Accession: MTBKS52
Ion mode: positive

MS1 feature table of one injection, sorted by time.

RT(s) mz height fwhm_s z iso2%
221 368.110 2.7e1 2 - -
221 369.113 2.5e1 4 - -
221 159.964 1.2e1 5 - -
221 727.211 3.8e1 3 - -
221 565.156 2.0e1 5 - -
222 449.112 2.8e1 5 - -
222 111.985 2.0e1 11 - -
222 114.967 1.3e1 3 - -
222 112.017 1.2e1 10 - -
223 147.046 3.9e1 4 - -
223 255.123 1.9e1 3 - -
223 263.139 1.8e1 3 - -
223 154.990 1.3e1 6 - -
224 243.049 3.7e1 4 - -
224 186.958 3.3e1 19 - -
224 115.967 1.8e1 9 - -
225 603.141 1.6e1 4 - -
225 613.133 1.3e1 3 - -
226 186.961 3.5e1 6 - -
227 110.020 1.2e1 3 - -
228 265.158 4.6e1 4 - -
228 452.165 3.9e1 2 - -
229 675.084 2.8e1 5 - -
229 598.165 2.4e1 3 - -
229 1797.399 1.6e1 3 - -
229 633.045 1.3e1 2 - -
230 1795.374 3.2e1 5 1 -
230 158.003 1.1e1 4 - -
230 636.074 2.2e1 7 - -
230 177.056 2.1e1 4 - -
230 924.127 1.6e1 4 - -
230 565.139 1.5e1 2 - -
231 681.082 4.8e1 5 - -
231 682.069 2.5e1 4 - -
231 177.061 1.9e1 3 - -
231 727.207 5.2e1 3 - -
232 608.599 3.9e1 4 - -
232 473.252 2.1e1 3 - -
233 338.550 3.2e1 8 - -
233 675.095 2.0e1 4 - -
233 634.572 1.7e1 3 - -
233 600.115 3.3e1 4 2 -
234 592.118 3.1e1 4 - -
234 599.600 2.2e1 3 - -
234 601.107 2.0e1 5 - -
234 139.994 1.1e1 3 - -
234 1182.219 4.1e1 2 - -
234 618.065 3.4e1 3 - -
234 867.163 1.2e1 4 - -
235 215.076 2.2e1 2 - -
235 659.102 1.2e1 3 - -
235 463.179 3.0e1 3 - -
235 114.972 1.2e1 13 - -
236 723.092 3.5e1 3 - -
236 186.961 3.3e1 6 - -
236 111.985 2.3e1 10 - -
236 1229.252 1.9e1 2 - -
237 1274.232 4.2e1 3 - -
237 667.097 2.9e1 3 - -
237 483.158 1.9e1 3 - -
237 447.096 1.5e1 4 - -
238 139.026 1.2e1 7 - -
238 787.202 3.6e1 3 - -
238 169.983 1.7e1 6 - -
239 640.270 3.1e1 3 - -
239 128.953 5.4e1 60 - -
239 145.939 1.1e1 4 - -
240 147.047 2.2e1 4 - -
240 186.962 3.8e1 9 - -
240 112.962 1.7e1 5 - -
241 207.138 2.6e1 3 - -
241 360.220 1.2e1 4 - -
242 209.157 5.1e1 4 - -
242 186.957 3.8e1 7 - -
242 582.161 2.9e1 4 - -
242 411.201 2.5e1 4 - -
242 158.001 1.1e1 4 - -
242 442.133 3.9e1 3 - -
243 432.274 2.2e1 5 - -
244 901.645 2.0e1 3 - -
244 620.071 1.5e1 5 - -
244 331.549 1.3e1 3 - -
245 667.086 3.6e1 3 - -
245 330.550 3.2e1 4 - -
245 901.165 2.4e1 3 - -
245 900.153 2.3e1 3 - -
245 531.581 1.6e1 3 - -
245 662.075 1.3e1 3 - -
245 592.607 3.8e1 4 - -
245 603.105 3.7e1 5 - -
245 1749.370 3.3e1 3 - -
245 666.083 2.2e1 4 - -
245 280.028 1.8e1 4 - -
245 310.039 1.6e1 4 - -
246 925.212 4.9e1 3 1 -
247 1069.125 4.1e1 5 1 -
247 728.201 3.7e1 5 - -
247 478.565 3.2e1 3 - -
247 436.016 3.2e1 3 - -
247 1297.205 2.5e1 2 - -
